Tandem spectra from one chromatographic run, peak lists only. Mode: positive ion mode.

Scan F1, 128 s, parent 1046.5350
{"peak_mz": [136.1143,140.1066,145.0491,163.0593,255.2108,273.2198,295.0997,412.3178,435.2697,1026.5264,1027.5190,1030.5109,1044.5406,1046.5466], "i": [5,20,8,7,11,10,8,6,6,13,8,9,100,39]}

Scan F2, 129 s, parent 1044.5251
{"peak_mz": [136.1068,140.1059,163.0575,253.1964,255.2130,273.2262,325.1149,603.0945,604.0666,1026.5233,1027.5409,1028.5326,1030.5211,1044.5374], "i": [6,9,11,4,7,9,7,7,7,14,8,6,9,100]}

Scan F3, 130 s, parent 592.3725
{"peak_mz": [140.1048,147.1157,159.1180,161.1311,173.1322,255.2103,256.2138,269.1781,273.2206,435.2747,436.2758,574.3725,575.3763,590.4072], "i": [61,14,8,31,9,100,24,8,18,32,10,39,13,9]}

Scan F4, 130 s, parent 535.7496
{"peak_mz": [107.0859,134.0932,140.1059,141.1050,145.1000,147.1149,161.1320,255.2094,435.2754,457.2052,457.7122,526.7567,527.2602,533.7615], "i": [9,20,100,12,12,17,23,39,11,36,11,26,12,12]}

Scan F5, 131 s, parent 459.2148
{"peak_mz": [85.0271,109.0978,119.0855,123.0782,123.1164,133.0994,135.1149,145.0497,151.1468,165.1660,175.1465,193.1558,194.1670,211.1685], "i": [18,63,24,15,12,25,62,14,32,12,49,100,13,61]}

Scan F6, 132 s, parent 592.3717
{"peak_mz": [140.1058,147.1154,161.1314,173.1287,253.1953,255.2103,256.2144,273.2217,306.1076,435.2754,436.2709,574.3744,575.3765,576.3883], "i": [46,12,22,7,9,100,18,10,10,30,9,36,13,11]}

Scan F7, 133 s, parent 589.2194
{"peak_mz": [140.1059,147.1149,161.1317,253.1916,255.2100,271.2052,306.1091,307.1118,308.1137,340.0830,435.2702,546.3937,558.0102,574.3770], "i": [31,7,17,11,57,5,100,23,5,4,23,4,5,30]}

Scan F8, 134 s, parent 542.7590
{"peak_mz": [85.0270,127.0368,145.0484,157.1019,159.1154,161.1300,177.0575,253.1915,414.3371,415.3451,509.1461,525.7501,533.7675,534.2634], "i": [30,43,44,63,28,28,37,69,100,35,41,36,39,46]}

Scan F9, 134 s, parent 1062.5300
{"peak_mz": [127.0372,145.0483,163.0601,176.1068,253.1854,325.1138,396.3241,410.3031,414.3378,415.3387,572.3611,576.3891,577.3911,1028.4991], "i": [15,37,23,13,15,42,61,15,100,38,13,53,12,17]}

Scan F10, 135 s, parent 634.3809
{"peak_mz": [149.0957,157.1002,163.1111,253.1945,254.1982,271.2053,433.2568,545.3464,546.3500,556.3633,574.3732,575.3773,576.3802,616.3837], "i": [10,4,5,36,8,15,12,20,6,5,100,32,6,9]}

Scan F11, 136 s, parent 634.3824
{"peak_mz": [131.0843,149.0950,157.1000,253.1945,254.1982,271.2047,433.2586,545.3472,546.3511,556.3630,574.3732,575.3765,576.3787,616.3842], "i": [5,14,8,44,10,18,12,19,6,7,100,37,7,10]}

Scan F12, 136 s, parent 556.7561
{"peak_mz": [131.0845,149.0949,157.1011,163.1105,253.1947,412.3217,456.1980,456.6997,457.2022,517.7521,518.2454,526.7566,527.2577,527.7588], "i": [11,19,9,7,22,7,42,20,7,10,12,100,53,22]}

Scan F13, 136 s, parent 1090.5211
{"peak_mz": [145.0491,149.0961,163.0590,253.1944,271.2058,365.2836,394.3081,412.3214,1030.5206,1031.5276,1032.5293,1072.5341], "i": [9,6,9,15,7,5,6,6,100,52,17,4]}

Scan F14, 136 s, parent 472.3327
{"peak_mz": [131.0842,149.0950,157.1008,163.1119,253.1945,271.2060,272.2102,383.2949,384.3002,394.3119,412.3208,413.3238,414.3317,454.3314], "i": [12,28,15,10,50,100,24,27,10,18,87,22,12,11]}

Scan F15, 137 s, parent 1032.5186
{"peak_mz": [145.0485,163.0591,253.1948,271.2060,295.1021,325.1133,396.3255,397.3284,414.3364,415.3402,576.3894,577.3926,870.4843,900.4937], "i": [16,15,22,10,9,7,54,12,100,26,42,14,7,8]}

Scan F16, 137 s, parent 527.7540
{"peak_mz": [126.1265,127.0379,145.0484,157.0998,253.1948,414.3362,415.3395,456.1977,456.6999,461.7423,479.1361,518.7587,519.2584,519.7589], "i": [11,12,17,23,39,65,19,50,21,21,17,100,65,25]}

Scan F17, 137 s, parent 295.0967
{"peak_mz": [85.0268,97.0263,98.0308,109.0283,115.0371,116.0439,127.0387,133.0491,145.0501,193.0491,241.0698], "i": [87,100,7,11,76,6,25,4,8,7,6]}

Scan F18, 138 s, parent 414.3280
{"peak_mz": [126.1263,133.0998,145.1002,147.1160,157.1003,159.1161,171.1156,175.1109,253.1943,254.1984,271.2049,272.2076,396.3254,397.3275], "i": [12,12,14,20,37,25,12,17,100,21,73,12,96,25]}

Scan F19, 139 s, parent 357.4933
{"peak_mz": [98.9741,121.1013,133.1003,145.1005,147.1153,157.0999,159.1149,201.0063,219.0183,237.0271,253.1949,261.0270,279.0371,345.0486], "i": [18,14,14,18,15,14,21,41,52,100,20,30,32,15]}

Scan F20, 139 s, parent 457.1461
{"peak_mz": [85.0268,97.0270,109.0264,115.0376,127.0373,133.0481,145.0485,146.0531,163.0581,193.0472,223.0589,241.0701,259.0825,295.1019], "i": [27,49,13,59,51,25,100,6,20,4,8,12,9,8]}

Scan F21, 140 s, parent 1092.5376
{"peak_mz": [145.0484,149.0953,163.0592,255.2102,273.2207,1032.5375,1033.5406,1034.5446], "i": [6,4,7,7,7,100,51,17]}

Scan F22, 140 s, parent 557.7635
{"peak_mz": [131.0843,149.0951,161.1317,163.1113,255.2105,414.3367,457.2064,457.7076,458.2090,518.7594,519.2548,527.7633,528.2655,528.7670], "i": [6,15,16,7,11,8,66,28,11,12,13,100,53,20]}

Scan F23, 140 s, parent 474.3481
{"peak_mz": [131.0842,149.0949,161.1314,163.1113,255.2099,273.2211,274.2238,385.3095,386.3141,396.3262,397.3231,414.3361,415.3393,456.3488], "i": [7,22,35,13,33,100,21,27,7,15,7,89,25,11]}

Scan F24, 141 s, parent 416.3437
{"peak_mz": [114.0897,126.1261,145.1006,147.1159,159.1158,161.1316,162.1355,173.1316,255.2103,256.2143,273.2208,274.2245,398.3413,399.3442], "i": [7,10,7,17,11,98,11,7,76,14,100,19,92,27]}

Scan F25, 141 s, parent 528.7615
{"peak_mz": [145.0488,161.1315,255.2094,358.1723,416.3520,417.3550,457.2059,457.7070,458.2081,462.7509,479.1374,519.7670,520.2659,520.7665], "i": [22,44,37,26,88,27,92,35,13,16,14,100,66,24]}

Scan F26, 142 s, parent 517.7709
{"peak_mz": [97.0266,115.0376,127.0373,145.0486,161.1314,255.2100,273.2209,416.3516,417.3550,418.3582], "i": [7,5,6,11,7,17,7,100,29,5]}

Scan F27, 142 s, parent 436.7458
{"peak_mz": [161.1312,255.2098,273.2197,398.3428,416.3517,417.3540,418.3579], "i": [8,13,10,7,100,28,4]}

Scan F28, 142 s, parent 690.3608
{"peak_mz": [115.0376,127.0377,133.0483,145.0485,163.0594,255.2102,295.1020,416.3520,417.3549,578.4047,579.4080,580.4108], "i": [6,5,5,14,9,8,6,43,13,100,36,8]}

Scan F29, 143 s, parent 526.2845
{"peak_mz": [127.0377,145.0482,161.1313,255.2102,358.1719,416.3519,417.3545,457.2059,457.7064,462.7515,479.1365,519.7675,520.2665,520.7674], "i": [15,23,48,41,16,100,29,89,34,18,16,99,58,17]}

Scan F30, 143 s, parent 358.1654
{"peak_mz": [147.1151,158.9949,159.1154,161.1319,173.1311,177.0074,189.0058,201.0065,219.0185,237.0271,255.2096,261.0272,273.2213,279.0376], "i": [24,27,20,80,27,21,23,48,65,100,46,35,21,29]}

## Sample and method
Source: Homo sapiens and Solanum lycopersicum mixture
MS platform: maXis
Sample: serum percent: 0; extract: 70/30 methanol/water, SPE Oasis HLB; material: mixture of human serum (NIST SRM 1950), human fecal extracts and tomato seedling extract
Title: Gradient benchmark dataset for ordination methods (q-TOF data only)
